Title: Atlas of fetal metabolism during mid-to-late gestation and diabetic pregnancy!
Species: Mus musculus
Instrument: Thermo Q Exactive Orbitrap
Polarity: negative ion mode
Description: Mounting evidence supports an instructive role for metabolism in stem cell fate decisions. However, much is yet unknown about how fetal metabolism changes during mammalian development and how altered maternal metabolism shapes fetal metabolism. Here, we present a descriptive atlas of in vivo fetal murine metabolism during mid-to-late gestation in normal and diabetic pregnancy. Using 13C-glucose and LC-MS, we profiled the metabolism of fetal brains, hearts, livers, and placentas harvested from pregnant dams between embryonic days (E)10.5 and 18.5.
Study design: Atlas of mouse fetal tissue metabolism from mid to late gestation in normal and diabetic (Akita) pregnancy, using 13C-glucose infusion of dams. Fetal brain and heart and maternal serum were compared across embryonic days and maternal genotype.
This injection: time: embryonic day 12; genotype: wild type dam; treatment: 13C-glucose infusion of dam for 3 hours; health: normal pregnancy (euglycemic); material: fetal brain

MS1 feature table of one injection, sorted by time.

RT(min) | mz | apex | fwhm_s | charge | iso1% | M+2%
23.11 | 158.9099 | 1.8e4 | 24 | - | - | -
23.11 | 287.9911 | 1.2e4 | 73 | - | - | -
23.11 | 126.9032 | 1.0e4 | 136 | - | - | -
23.11 | 360.8862 | 1.0e4 | 89 | - | - | -
23.11 | 220.8856 | 9.6e3 | 21 | - | - | -
23.16 | 393.9546 | 9.3e3 | 52 | - | - | -
23.16 | 527.1297 | 9.2e3 | 34 | - | - | -
23.16 | 226.9243 | 8.9e3 | 79 | - | - | -
23.22 | 182.8966 | 5.5e4 | 31 | - | - | -
23.22 | 235.9520 | 2.8e4 | 42 | - | - | -
23.22 | 120.0437 | 2.6e4 | 28 | - | - | -
23.22 | 224.9289 | 2.2e4 | 82 | - | - | -
23.28 | 184.9888 | 1.7e4 | 94 | - | - | -
23.34 | 156.9502 | 9.6e3 | 25 | - | - | -
23.34 | 94.9820 | 9.3e3 | 28 | - | - | -
23.40 | 411.0875 | 2.5e4 | 64 | - | - | -
23.40 | 124.0056 | 1.6e4 | 129 | - | - | -
23.46 | 182.9297 | 4.2e4 | 46 | - | - | -
23.46 | 135.0281 | 9.6e3 | 132 | - | - | -
23.52 | 167.0520 | 1.9e4 | 55 | - | - | -
23.52 | 166.0600 | 1.6e4 | 57 | - | - | -
23.52 | 290.9007 | 1.3e4 | 67 | - | - | -
23.64 | 396.0235 | 4.8e4 | 140 | - | - | -
23.64 | 182.9370 | 4.6e4 | 32 | - | - | -
23.64 | 186.9318 | 3.1e4 | 150 | - | - | -
23.64 | 109.9401 | 1.6e4 | 118 | - | - | -
23.64 | 166.0304 | 1.3e4 | 32 | - | - | -
23.64 | 181.0852 | 9.4e3 | 203 | - | - | -
23.70 | 184.9363 | 7.9e4 | 146 | - | - | -
23.70 | 106.9420 | 2.4e4 | 29 | - | - | -
23.70 | 182.9257 | 1.1e4 | 21 | - | - | -
23.70 | 358.8785 | 1.0e4 | 133 | - | - | -
23.70 | 257.2381 | 1.0e4 | 185 | - | - | -
23.70 | 132.0285 | 8.8e3 | 74 | - | - | -
23.75 | 374.0418 | 2.0e4 | 154 | - | - | -
23.75 | 94.9757 | 9.8e3 | 103 | - | - | -
23.75 | 258.1121 | 8.9e3 | 104 | - | - | -
23.82 | 182.8987 | 1.7e4 | 22 | - | - | -
23.82 | 167.0519 | 1.6e4 | 22 | - | - | -
23.82 | 94.9820 | 9.5e3 | 25 | - | - | -
